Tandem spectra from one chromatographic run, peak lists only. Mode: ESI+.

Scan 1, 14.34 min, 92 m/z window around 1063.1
large (over 33%): m/z 746.503 / 781.551 / 781.658 / 826.559 / 839.509 / 842.521 / 855.549 / 871.528 / 882.369 / 888.525 / 897.511 / 910.431 / 921.437 / 937.437

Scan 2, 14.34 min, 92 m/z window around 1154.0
large (over 33%): m/z 848.643 / 850.609 / 859.711 / 881.569 / 912.497 / 929.553 / 939.488 / 960.544 / 961.551 / 969.330 / 976.349 / 1018.469 / 1053.322 / 1059.452

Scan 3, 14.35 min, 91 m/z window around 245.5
large (over 33%): m/z 269.955 / 271.952
medium (8 to 33%): m/z 149.020 / 182.958 / 214.915 / 217.102 / 223.060 / 223.985 / 238.911 / 239.087 / 240.911 / 273.949 / 279.155 / 281.045

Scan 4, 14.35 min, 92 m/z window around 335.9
large (over 33%): m/z 281.047 / 297.078 / 301.136
medium (8 to 33%): m/z 282.048 / 283.046 / 298.076 / 299.074 / 313.904 / 319.221 / 321.236 / 337.232 / 358.885 / 360.884 / 371.095

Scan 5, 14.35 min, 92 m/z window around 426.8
large (over 33%): m/z 371.795 / 379.791 / 393.299 / 401.231 / 405.791 / 421.327 / 425.214 / 429.084 / 432.876 / 445.117 / 445.790 / 447.790 / 449.782 / 450.790

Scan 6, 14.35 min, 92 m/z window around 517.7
large (over 33%): m/z 441.795 / 445.791 / 446.796 / 449.785
medium (8 to 33%): m/z 371.791 / 404.786 / 439.802 / 442.799 / 443.799 / 447.787 / 459.802 / 460.810 / 486.818 / 541.107

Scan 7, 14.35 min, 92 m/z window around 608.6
large (over 33%): m/z 214.915 / 288.917 / 355.067 / 356.072 / 590.701 / 610.169 / 625.309 / 641.282
medium (8 to 33%): m/z 357.060 / 486.190 / 518.741 / 536.731 / 585.327 / 602.719

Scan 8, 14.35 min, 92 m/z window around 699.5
large (over 33%): m/z 523.685 / 545.709 / 548.699 / 556.735 / 582.641 / 599.695 / 600.633 / 615.661 / 616.664 / 619.669 / 637.641 / 640.654 / 653.628 / 684.673

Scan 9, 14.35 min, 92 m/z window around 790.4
large (over 33%): m/z 631.659 / 639.589 / 652.595 / 655.591 / 657.144 / 681.571 / 681.680 / 682.615 / 682.675 / 693.650 / 703.732 / 736.610 / 743.578 / 754.667

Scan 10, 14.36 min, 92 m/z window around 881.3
large (over 33%): m/z 630.576 / 637.668 / 680.641 / 689.547 / 694.719 / 695.619 / 706.571 / 724.705 / 739.707 / 750.605 / 788.598 / 819.562 / 820.800 / 921.992

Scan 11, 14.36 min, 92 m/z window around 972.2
large (over 33%): m/z 708.593 / 765.980 / 774.557 / 790.557 / 793.586 / 811.425 / 817.583 / 819.464 / 824.523 / 828.468 / 837.458 / 860.520 / 881.600 / 888.665

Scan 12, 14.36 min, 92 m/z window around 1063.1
large (over 33%): m/z 847.565 / 867.542 / 873.571 / 876.503 / 881.524 / 888.540 / 908.443 / 912.537 / 920.446 / 947.399 / 948.531 / 949.391 / 954.445 / 994.470

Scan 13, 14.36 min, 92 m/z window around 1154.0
large (over 33%): m/z 764.661 / 873.525 / 897.488 / 900.466 / 912.449 / 914.378 / 943.475 / 967.586 / 976.568 / 998.416 / 1000.342 / 1010.375 / 1013.442 / 1050.404

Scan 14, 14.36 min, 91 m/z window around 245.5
large (over 33%): m/z 182.958 / 223.059 / 269.955 / 271.953
medium (8 to 33%): m/z 149.020 / 205.082 / 207.029 / 214.913 / 217.102 / 223.984 / 239.087 / 273.951 / 279.158 / 281.046

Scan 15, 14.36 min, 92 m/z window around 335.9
large (over 33%): m/z 281.046 / 297.078 / 301.139
medium (8 to 33%): m/z 282.048 / 283.046 / 298.078 / 299.063 / 313.900 / 319.220 / 321.236 / 337.228 / 355.061 / 358.885 / 360.883

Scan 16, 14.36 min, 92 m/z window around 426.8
large (over 33%): m/z 214.913 / 320.917 / 371.792 / 393.292 / 399.342 / 401.231 / 405.787 / 413.260 / 421.323 / 429.091 / 432.878 / 445.794 / 449.789 / 453.797

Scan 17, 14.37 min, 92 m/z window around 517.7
large (over 33%): m/z 441.798 / 442.800 / 445.792 / 449.787
medium (8 to 33%): m/z 371.792 / 404.786 / 443.795 / 446.794 / 447.789 / 450.789 / 453.785 / 463.805 / 467.800 / 486.814

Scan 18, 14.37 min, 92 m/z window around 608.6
large (over 33%): m/z 355.072 / 438.822 / 483.773 / 484.699 / 499.743 / 528.787 / 568.707 / 569.684 / 571.731 / 572.728 / 593.699 / 597.738 / 610.191 / 619.389

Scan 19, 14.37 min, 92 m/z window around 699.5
large (over 33%): m/z 461.817 / 512.737 / 520.697 / 540.622 / 570.749 / 602.769 / 606.579 / 608.794 / 619.712 / 619.796 / 622.667 / 628.669 / 634.596 / 657.692

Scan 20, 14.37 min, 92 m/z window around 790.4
large (over 33%): m/z 560.765 / 585.712 / 611.729 / 617.723 / 632.652 / 644.849 / 649.664 / 655.702 / 675.691 / 687.563 / 689.720 / 753.503 / 759.536 / 763.167

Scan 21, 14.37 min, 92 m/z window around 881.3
large (over 33%): m/z 418.879 / 650.607 / 678.557 / 704.679 / 715.639 / 720.536 / 730.654 / 733.696 / 736.562 / 738.620 / 792.515 / 802.536 / 813.569 / 922.001

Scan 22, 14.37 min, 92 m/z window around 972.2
large (over 33%): m/z 693.644 / 712.704 / 750.667 / 806.405 / 811.573 / 827.520 / 829.503 / 833.518 / 835.460 / 854.535 / 861.620 / 868.494 / 877.551 / 939.666

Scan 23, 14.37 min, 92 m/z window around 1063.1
large (over 33%): m/z 288.922 / 782.630 / 808.520 / 814.469 / 833.549 / 834.599 / 855.495 / 859.421 / 909.447 / 920.615 / 932.495 / 948.564 / 961.754 / 969.428

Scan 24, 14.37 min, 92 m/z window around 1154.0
large (over 33%): m/z 773.507 / 794.629 / 876.469 / 900.480 / 919.439 / 938.450 / 940.456 / 941.609 / 947.416 / 948.408 / 965.390 / 978.420 / 1016.263 / 1024.488

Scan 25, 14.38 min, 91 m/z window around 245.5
large (over 33%): m/z 223.060 / 269.955 / 271.952 / 279.155
medium (8 to 33%): m/z 149.019 / 182.958 / 205.083 / 207.028 / 214.913 / 217.104 / 223.985 / 239.085 / 273.952 / 281.047

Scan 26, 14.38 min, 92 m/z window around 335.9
large (over 33%): m/z 281.047 / 297.079 / 301.139
medium (8 to 33%): m/z 282.049 / 283.045 / 298.081 / 299.068 / 313.902 / 319.220 / 321.236 / 335.216 / 337.232 / 358.887 / 360.885

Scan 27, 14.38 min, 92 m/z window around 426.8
large (over 33%): m/z 214.915 / 393.297 / 399.346 / 413.264 / 421.324 / 429.088 / 445.112 / 449.796
medium (8 to 33%): m/z 288.920 / 371.790 / 385.231 / 419.244 / 425.213 / 430.890

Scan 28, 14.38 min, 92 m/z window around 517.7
large (over 33%): m/z 371.793 / 441.796 / 445.793 / 449.784
medium (8 to 33%): m/z 404.788 / 439.802 / 442.801 / 443.796 / 446.790 / 447.794 / 450.785 / 459.804 / 463.803 / 482.825

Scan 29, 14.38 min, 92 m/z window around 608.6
large (over 33%): m/z 355.076 / 356.066 / 469.766 / 470.772 / 490.751 / 518.773 / 525.757 / 526.711 / 528.703 / 535.821 / 566.716 / 590.782 / 607.245 / 619.393

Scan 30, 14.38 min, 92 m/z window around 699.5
large (over 33%): m/z 288.920 / 471.722 / 534.822 / 549.615 / 557.701 / 597.687 / 598.628 / 603.641 / 612.712 / 623.681 / 639.662 / 647.625 / 675.747 / 689.143

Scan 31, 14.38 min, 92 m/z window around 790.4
large (over 33%): m/z 226.952 / 540.783 / 551.654 / 598.643 / 609.608 / 660.636 / 667.696 / 669.649 / 677.716 / 696.694 / 701.677 / 725.732 / 727.637 / 776.661

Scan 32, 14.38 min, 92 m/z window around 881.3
large (over 33%): m/z 288.916 / 583.204 / 703.782 / 708.688 / 720.638 / 729.482 / 734.718 / 753.776 / 754.671 / 766.531 / 768.657 / 772.647 / 778.595 / 922.013

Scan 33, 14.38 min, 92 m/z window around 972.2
large (over 33%): m/z 655.700 / 666.647 / 676.559 / 692.639 / 711.514 / 737.515 / 745.617 / 745.816 / 754.617 / 761.535 / 801.471 / 809.654 / 834.546 / 883.552

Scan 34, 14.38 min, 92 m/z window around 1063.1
large (over 33%): m/z 720.751 / 739.608 / 773.514 / 797.594 / 804.635 / 820.652 / 862.876 / 891.565 / 911.478 / 918.527 / 920.615 / 925.620 / 940.406 / 968.405

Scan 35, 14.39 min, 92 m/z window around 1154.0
large (over 33%): m/z 831.640 / 873.432 / 917.485 / 918.498 / 926.377 / 931.535 / 938.478 / 948.466 / 970.374 / 986.312 / 1018.567 / 1023.327 / 1024.369 / 1071.471

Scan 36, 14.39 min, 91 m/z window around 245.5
large (over 33%): m/z 223.060 / 269.954 / 271.952
medium (8 to 33%): m/z 149.020 / 182.958 / 205.081 / 214.912 / 217.103 / 223.985 / 238.913 / 239.085 / 273.950 / 279.158 / 281.047

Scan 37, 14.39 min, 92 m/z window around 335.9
large (over 33%): m/z 281.048 / 297.078 / 301.137
medium (8 to 33%): m/z 282.049 / 283.045 / 298.079 / 299.073 / 319.223 / 321.235 / 335.216 / 337.232 / 358.884 / 360.884 / 371.101

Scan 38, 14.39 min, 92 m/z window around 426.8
large (over 33%): m/z 255.194 / 371.791 / 393.289 / 399.340 / 401.225 / 419.244 / 421.325 / 428.883 / 430.882 / 441.796 / 445.792 / 449.785 / 453.779
medium (8 to 33%): m/z 214.915

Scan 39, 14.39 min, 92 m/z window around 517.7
large (over 33%): m/z 441.794 / 442.801 / 445.793 / 446.789 / 449.782
medium (8 to 33%): m/z 371.790 / 404.788 / 439.802 / 443.799 / 447.796 / 450.789 / 451.784 / 459.812 / 463.796

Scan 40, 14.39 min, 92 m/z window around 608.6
large (over 33%): m/z 355.063 / 438.709 / 465.733 / 472.698 / 486.837 / 502.704 / 514.641 / 516.739 / 522.782 / 540.819 / 552.645 / 566.714 / 603.296 / 606.751

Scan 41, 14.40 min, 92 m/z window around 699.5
large (over 33%): m/z 499.738 / 503.703 / 555.766 / 570.634 / 571.661 / 574.576 / 594.667 / 611.637 / 615.857 / 619.675 / 632.620 / 633.741 / 651.646 / 677.233

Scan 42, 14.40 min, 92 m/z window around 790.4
large (over 33%): m/z 226.957 / 350.886 / 418.871 / 480.848 / 650.660 / 661.569 / 667.714 / 671.486 / 672.074 / 675.605 / 683.604 / 686.699 / 694.626 / 759.689

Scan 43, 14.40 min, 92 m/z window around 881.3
large (over 33%): m/z 587.744 / 711.557 / 712.583 / 732.569 / 735.794 / 741.523 / 749.564 / 758.583 / 768.449 / 777.531 / 778.636 / 786.475 / 789.556 / 864.684

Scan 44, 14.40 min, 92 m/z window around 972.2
large (over 33%): m/z 226.946 / 662.672 / 764.557 / 795.535 / 798.545 / 828.512 / 844.577 / 845.904 / 853.459 / 874.482 / 877.549 / 910.436 / 918.596 / 986.210

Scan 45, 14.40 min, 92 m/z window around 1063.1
large (over 33%): m/z 788.602 / 790.646 / 805.456 / 813.548 / 828.541 / 864.558 / 874.580 / 880.483 / 882.485 / 887.461 / 895.619 / 910.561 / 941.547 / 965.388

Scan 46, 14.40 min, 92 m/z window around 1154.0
large (over 33%): m/z 775.645 / 834.544 / 869.597 / 875.371 / 889.614 / 905.491 / 926.522 / 944.430 / 949.548 / 960.320 / 987.642 / 991.448 / 998.376 / 1044.478

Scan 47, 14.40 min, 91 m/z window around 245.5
large (over 33%): m/z 182.960 / 223.061 / 269.957 / 271.953
medium (8 to 33%): m/z 149.020 / 205.083 / 207.030 / 214.912 / 217.102 / 223.988 / 239.086 / 273.950 / 279.154 / 281.049

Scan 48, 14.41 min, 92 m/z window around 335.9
large (over 33%): m/z 281.049 / 297.079 / 301.136
medium (8 to 33%): m/z 282.049 / 283.047 / 298.081 / 299.069 / 313.903 / 319.220 / 321.236 / 335.214 / 337.231 / 358.886 / 360.883

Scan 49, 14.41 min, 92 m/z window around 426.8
large (over 33%): m/z 214.914 / 371.790 / 393.292 / 399.352 / 401.231 / 416.796 / 419.239 / 421.322 / 425.208 / 428.898 / 445.799 / 447.797 / 449.788 / 467.108

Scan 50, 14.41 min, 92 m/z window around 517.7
large (over 33%): m/z 441.801 / 445.791 / 449.789
medium (8 to 33%): m/z 371.792 / 404.792 / 442.799 / 443.801 / 446.793 / 447.796 / 450.790 / 459.807 / 463.798 / 482.827 / 486.823

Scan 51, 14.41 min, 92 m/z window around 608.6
large (over 33%): m/z 214.914 / 288.916 / 355.070 / 357.062 / 408.839 / 470.760 / 482.743 / 510.792 / 518.722 / 523.755 / 534.764 / 554.723 / 556.756 / 619.402

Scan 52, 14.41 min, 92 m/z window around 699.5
large (over 33%): m/z 214.910 / 545.775 / 566.686 / 570.719 / 578.703 / 579.768 / 589.565 / 592.735 / 616.649 / 626.733 / 636.606 / 639.622 / 653.635 / 663.329

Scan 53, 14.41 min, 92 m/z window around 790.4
large (over 33%): m/z 604.665 / 618.658 / 628.666 / 632.651 / 636.633 / 645.760 / 667.611 / 674.645 / 688.635 / 689.588 / 699.564 / 700.646 / 708.615 / 717.677

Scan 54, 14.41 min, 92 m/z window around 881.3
large (over 33%): m/z 586.740 / 663.618 / 683.612 / 688.612 / 698.577 / 707.658 / 712.598 / 721.583 / 730.768 / 747.585 / 752.481 / 753.535 / 777.609 / 792.546

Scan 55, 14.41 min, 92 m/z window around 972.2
large (over 33%): m/z 725.657 / 728.520 / 730.694 / 751.695 / 758.615 / 779.658 / 793.542 / 804.706 / 811.671 / 825.471 / 835.601 / 853.382 / 871.459 / 877.476

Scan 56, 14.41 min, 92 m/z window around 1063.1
large (over 33%): m/z 755.589 / 813.550 / 820.519 / 835.471 / 837.502 / 841.410 / 849.552 / 861.454 / 867.479 / 893.459 / 898.477 / 903.414 / 920.482 / 962.577

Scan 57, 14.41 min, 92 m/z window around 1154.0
large (over 33%): m/z 800.600 / 803.543 / 809.658 / 834.582 / 839.572 / 891.403 / 892.422 / 898.487 / 915.487 / 929.412 / 961.362 / 1040.750 / 1053.567 / 1056.439

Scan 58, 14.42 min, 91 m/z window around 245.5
large (over 33%): m/z 182.960 / 269.957 / 271.955
medium (8 to 33%): m/z 149.021 / 205.082 / 214.916 / 217.101 / 223.060 / 223.985 / 238.913 / 239.088 / 273.951 / 279.155 / 281.047

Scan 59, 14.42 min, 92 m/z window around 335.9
large (over 33%): m/z 281.049 / 297.080 / 301.140
medium (8 to 33%): m/z 282.048 / 283.041 / 298.079 / 299.067 / 313.901 / 319.222 / 321.237 / 335.212 / 337.231 / 358.888 / 360.885

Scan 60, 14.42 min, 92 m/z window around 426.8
large (over 33%): m/z 255.190 / 320.912 / 341.016 / 383.207 / 393.298 / 399.341 / 401.226 / 404.787 / 425.208 / 430.883 / 432.880 / 445.792 / 446.116 / 449.789

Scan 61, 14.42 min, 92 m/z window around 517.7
large (over 33%): m/z 371.789 / 441.796 / 442.797 / 445.794 / 449.785
medium (8 to 33%): m/z 404.789 / 413.805 / 439.797 / 443.807 / 446.792 / 447.790 / 463.802 / 482.832 / 486.815

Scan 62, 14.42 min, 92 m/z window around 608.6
large (over 33%): m/z 281.048 / 355.063 / 466.792 / 482.772 / 499.755 / 513.738 / 517.771 / 518.661 / 523.760 / 524.826 / 525.718 / 533.748 / 561.829 / 569.737

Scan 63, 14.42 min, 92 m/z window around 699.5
large (over 33%): m/z 418.888 / 528.712 / 529.664 / 542.705 / 571.698 / 575.740 / 586.703 / 588.739 / 589.204 / 608.094 / 614.702 / 622.715 / 626.767 / 648.594

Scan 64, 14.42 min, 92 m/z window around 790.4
large (over 33%): m/z 591.622 / 599.704 / 623.616 / 630.749 / 636.639 / 652.573 / 655.634 / 661.645 / 663.640 / 664.682 / 666.491 / 674.628 / 678.601 / 703.561

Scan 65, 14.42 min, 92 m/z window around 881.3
large (over 33%): m/z 628.687 / 667.650 / 698.563 / 704.634 / 713.618 / 717.659 / 720.518 / 722.657 / 722.702 / 774.554 / 782.665 / 783.669 / 784.495 / 800.714

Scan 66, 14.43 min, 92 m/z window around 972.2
large (over 33%): m/z 610.643 / 741.488 / 744.501 / 760.537 / 775.709 / 787.574 / 791.526 / 793.584 / 826.480 / 836.588 / 853.563 / 859.626 / 860.438 / 888.676

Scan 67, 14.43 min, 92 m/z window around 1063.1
large (over 33%): m/z 226.949 / 718.555 / 769.654 / 800.467 / 826.508 / 837.530 / 867.585 / 880.408 / 884.442 / 884.547 / 885.549 / 892.551 / 937.448 / 960.557

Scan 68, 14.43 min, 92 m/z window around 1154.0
large (over 33%): m/z 754.752 / 807.478 / 819.552 / 846.464 / 907.489 / 917.509 / 921.467 / 928.408 / 952.610 / 971.620 / 983.665 / 992.401 / 1001.551 / 1054.345

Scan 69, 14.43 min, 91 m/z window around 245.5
large (over 33%): m/z 182.959 / 223.061 / 269.955 / 271.953
medium (8 to 33%): m/z 149.021 / 205.082 / 207.028 / 214.914 / 217.104 / 223.985 / 239.083 / 273.953 / 279.157 / 281.048

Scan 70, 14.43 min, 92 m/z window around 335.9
large (over 33%): m/z 281.048 / 297.079 / 301.140
medium (8 to 33%): m/z 282.051 / 283.049 / 298.079 / 299.067 / 313.902 / 319.220 / 321.236 / 337.228 / 355.064 / 358.884 / 360.886

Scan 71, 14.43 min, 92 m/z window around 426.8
large (over 33%): m/z 214.916 / 341.022 / 350.887 / 371.793 / 385.232 / 387.252 / 393.299 / 401.235 / 404.796 / 419.245 / 421.320 / 428.824 / 445.794 / 449.787

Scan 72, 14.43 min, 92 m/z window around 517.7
large (over 33%): m/z 441.803 / 445.794 / 449.791
medium (8 to 33%): m/z 371.792 / 404.792 / 442.799 / 443.798 / 446.798 / 447.795 / 450.788 / 453.781 / 463.805 / 482.825 / 486.820

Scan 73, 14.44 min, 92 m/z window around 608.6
large (over 33%): m/z 355.069 / 476.815 / 479.808 / 483.749 / 516.752 / 518.633 / 526.724 / 540.720 / 552.677 / 566.708 / 576.780 / 607.276 / 615.133 / 616.158

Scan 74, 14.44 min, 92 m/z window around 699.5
large (over 33%): m/z 288.920 / 544.718 / 545.761 / 546.703 / 553.672 / 554.688 / 559.676 / 565.672 / 578.664 / 623.581 / 628.617 / 630.666 / 658.645 / 684.199

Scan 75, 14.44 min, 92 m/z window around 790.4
large (over 33%): m/z 584.749 / 616.586 / 659.298 / 683.599 / 685.627 / 689.586 / 694.609 / 696.574 / 697.610 / 700.724 / 704.591 / 705.651 / 715.683 / 717.532

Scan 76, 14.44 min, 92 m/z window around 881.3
large (over 33%): m/z 288.919 / 575.740 / 602.636 / 612.789 / 638.632 / 722.601 / 745.696 / 752.613 / 759.554 / 764.590 / 768.474 / 770.672 / 868.603 / 921.995

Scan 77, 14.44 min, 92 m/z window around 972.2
large (over 33%): m/z 730.651 / 731.655 / 732.588 / 752.630 / 777.568 / 799.588 / 801.463 / 809.636 / 811.523 / 815.547 / 827.681 / 837.599 / 850.531 / 918.556

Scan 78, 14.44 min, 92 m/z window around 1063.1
large (over 33%): m/z 288.919 / 711.655 / 749.620 / 808.730 / 825.433 / 848.551 / 855.656 / 863.437 / 870.470 / 908.445 / 919.584 / 929.564 / 996.518 / 1015.578

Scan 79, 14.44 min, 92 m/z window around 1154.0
large (over 33%): m/z 793.547 / 822.446 / 831.545 / 832.594 / 868.511 / 887.630 / 893.539 / 910.538 / 926.451 / 942.529 / 963.523 / 966.486 / 996.482 / 1043.484

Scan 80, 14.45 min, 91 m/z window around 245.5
large (over 33%): m/z 223.060 / 269.955 / 271.953 / 279.156
medium (8 to 33%): m/z 149.020 / 182.958 / 205.083 / 207.027 / 214.914 / 217.102 / 223.985 / 239.085 / 273.951 / 281.048

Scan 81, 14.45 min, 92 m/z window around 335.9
large (over 33%): m/z 281.047 / 297.079 / 301.138
medium (8 to 33%): m/z 282.049 / 283.046 / 298.078 / 299.063 / 304.296 / 313.903 / 319.219 / 321.238 / 335.213 / 337.229 / 360.883

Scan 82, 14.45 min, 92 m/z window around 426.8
large (over 33%): m/z 341.016 / 385.228 / 399.338 / 403.237 / 404.791 / 430.884 / 441.799 / 449.787 / 450.790
medium (8 to 33%): m/z 255.192 / 393.294 / 419.232 / 421.322 / 445.111

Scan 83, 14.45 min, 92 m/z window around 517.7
large (over 33%): m/z 441.795 / 445.790 / 449.786
medium (8 to 33%): m/z 371.793 / 404.785 / 442.792 / 443.794 / 446.791 / 447.786 / 450.789 / 459.807 / 463.801 / 467.796 / 486.816

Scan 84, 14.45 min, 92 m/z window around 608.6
large (over 33%): m/z 214.916 / 226.950 / 355.066 / 450.832 / 486.742 / 498.745 / 525.723 / 530.801 / 536.713 / 541.815 / 547.798 / 590.731 / 607.260 / 621.409

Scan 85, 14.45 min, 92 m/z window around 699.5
large (over 33%): m/z 478.828 / 545.740 / 554.675 / 561.703 / 583.653 / 590.732 / 592.650 / 596.754 / 603.662 / 616.706 / 623.674 / 624.674 / 625.745 / 689.152

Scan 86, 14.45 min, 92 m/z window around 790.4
large (over 33%): m/z 288.924 / 584.721 / 586.633 / 587.710 / 604.680 / 607.705 / 652.770 / 654.562 / 680.736 / 692.690 / 694.617 / 697.601 / 700.704 / 743.550

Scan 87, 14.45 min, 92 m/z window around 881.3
large (over 33%): m/z 622.657 / 661.613 / 678.695 / 692.721 / 710.511 / 715.627 / 717.499 / 719.573 / 726.547 / 731.572 / 749.479 / 764.534 / 770.574 / 817.659

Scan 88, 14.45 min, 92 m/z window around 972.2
large (over 33%): m/z 760.571 / 772.615 / 776.502 / 777.690 / 787.593 / 796.500 / 801.486 / 805.622 / 817.592 / 845.541 / 853.398 / 856.496 / 858.567 / 865.582

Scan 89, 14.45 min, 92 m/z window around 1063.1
large (over 33%): m/z 738.605 / 741.588 / 789.588 / 829.467 / 846.530 / 862.512 / 886.510 / 893.510 / 906.561 / 925.559 / 936.436 / 938.374 / 948.383 / 970.706

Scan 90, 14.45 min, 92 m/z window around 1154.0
large (over 33%): m/z 226.954 / 702.666 / 818.470 / 856.556 / 877.559 / 884.407 / 921.553 / 929.520 / 942.454 / 943.478 / 976.555 / 997.405 / 1032.368 / 1032.467

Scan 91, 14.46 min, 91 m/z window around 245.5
large (over 33%): m/z 223.062 / 269.956 / 271.953
medium (8 to 33%): m/z 149.022 / 182.959 / 205.083 / 207.031 / 214.915 / 217.103 / 223.986 / 239.085 / 273.950 / 279.157 / 281.049

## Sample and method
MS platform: TripleTOF 6600
